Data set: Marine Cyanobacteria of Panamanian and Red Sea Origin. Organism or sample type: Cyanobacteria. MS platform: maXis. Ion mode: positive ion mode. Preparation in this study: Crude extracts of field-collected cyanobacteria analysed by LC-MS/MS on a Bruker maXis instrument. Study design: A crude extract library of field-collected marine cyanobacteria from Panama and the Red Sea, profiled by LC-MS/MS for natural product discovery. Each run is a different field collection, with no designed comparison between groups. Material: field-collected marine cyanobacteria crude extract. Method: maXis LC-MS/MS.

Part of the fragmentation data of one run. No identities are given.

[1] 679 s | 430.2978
large [over 50%]: m/z 227.237, 430.298
medium [10 to 50%]: m/z 158.025, 384.256
small [up to 10%]: m/z 97.099, 111.119, 126.004, 139.107, 140.017, 159.025, 163.042, 228.240, 229.240, 302.199, 319.203, 320.208, 352.229, 382.243, 383.242, 384.382, 385.265, 386.267

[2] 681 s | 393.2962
large [over 50%]: m/z 149.024, 393.297
medium [10 to 50%]: m/z 150.027, 167.033, 188.051, 391.285
small [up to 10%]: m/z 109.060, 121.025, 134.095, 142.078, 148.817, 152.052, 178.073, 186.035, 189.052, 216.082, 219.097, 279.150, 280.157, 299.160, 314.288, 391.323

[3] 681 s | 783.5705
large [over 50%]: m/z 393.297, 413.266
medium [10 to 50%]: m/z 301.139, 391.279, 394.299, 414.272, 415.274
small [up to 10%]: m/z 146.115, 184.071, 189.017, 201.120, 219.089, 252.140, 281.172, 302.144, 390.252, 392.281, 395.304, 420.256, 489.216, 494.288, 780.550

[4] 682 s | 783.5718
large [over 50%]: m/z 393.297, 413.265
medium [10 to 50%]: m/z 391.282, 394.299, 414.269
small [up to 10%]: m/z 134.022, 134.097, 157.146, 175.151, 184.073, 189.013, 191.118, 301.139, 302.145, 302.219, 311.268, 392.286, 395.302, 415.271, 420.250, 474.367, 780.576

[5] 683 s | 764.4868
large [over 50%]: m/z 374.213, 413.267
medium [10 to 50%]: m/z 375.215
small [up to 10%]: m/z 189.014, 301.142, 376.214, 393.297, 414.270, 415.275, 420.255, 764.482

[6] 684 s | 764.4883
large [over 50%]: m/z 374.213, 413.266
medium [10 to 50%]: m/z 375.216, 414.270
small [up to 10%]: m/z 301.140, 376.212, 414.153, 415.156, 415.274, 416.150

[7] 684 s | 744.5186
large [over 50%]: m/z 320.204, 352.231, 374.212
medium [10 to 50%]: m/z 321.207, 353.234, 354.228, 375.215, 391.281, 393.297
small [up to 10%]: m/z 281.169, 322.201, 356.263, 376.212, 392.284, 394.300, 398.273

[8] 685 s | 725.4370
large [over 50%]: m/z 374.216, 375.218
medium [10 to 50%]: m/z 376.214
small [up to 10%]: m/z 374.848

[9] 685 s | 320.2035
large [over 50%]: m/z 320.205
medium [10 to 50%]: m/z 140.017
small [up to 10%]: m/z 80.997, 95.089, 112.019, 125.037, 126.015, 142.026, 152.015, 153.025, 154.031, 155.037, 180.050, 188.057, 194.059, 208.073, 222.096, 250.127, 277.152, 277.928, 302.195, 304.195

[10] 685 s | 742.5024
large [over 50%]: m/z 320.204, 352.232, 374.214
medium [10 to 50%]: m/z 321.208, 353.233, 375.215, 391.283
small [up to 10%]: m/z 279.152, 313.142, 322.204, 354.232, 355.235, 356.260, 376.219, 387.218, 388.285, 390.187, 390.245, 391.193, 392.283, 393.295, 739.638

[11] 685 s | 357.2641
large [over 50%]: m/z 355.231
medium [10 to 50%]: m/z 296.242, 322.202, 323.203, 354.230, 357.265
small [up to 10%]: m/z 109.100, 110.103, 115.997, 119.015, 142.013, 153.019, 154.013, 155.016, 168.027, 170.040, 182.044, 210.075, 305.189, 321.203, 324.206, 355.370

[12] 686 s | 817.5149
large [over 50%]: m/z 420.255
medium [10 to 50%]: m/z 421.261, 422.256
small [up to 10%]: m/z 184.072, 320.204, 352.231, 368.259, 462.195, 463.192, 815.521
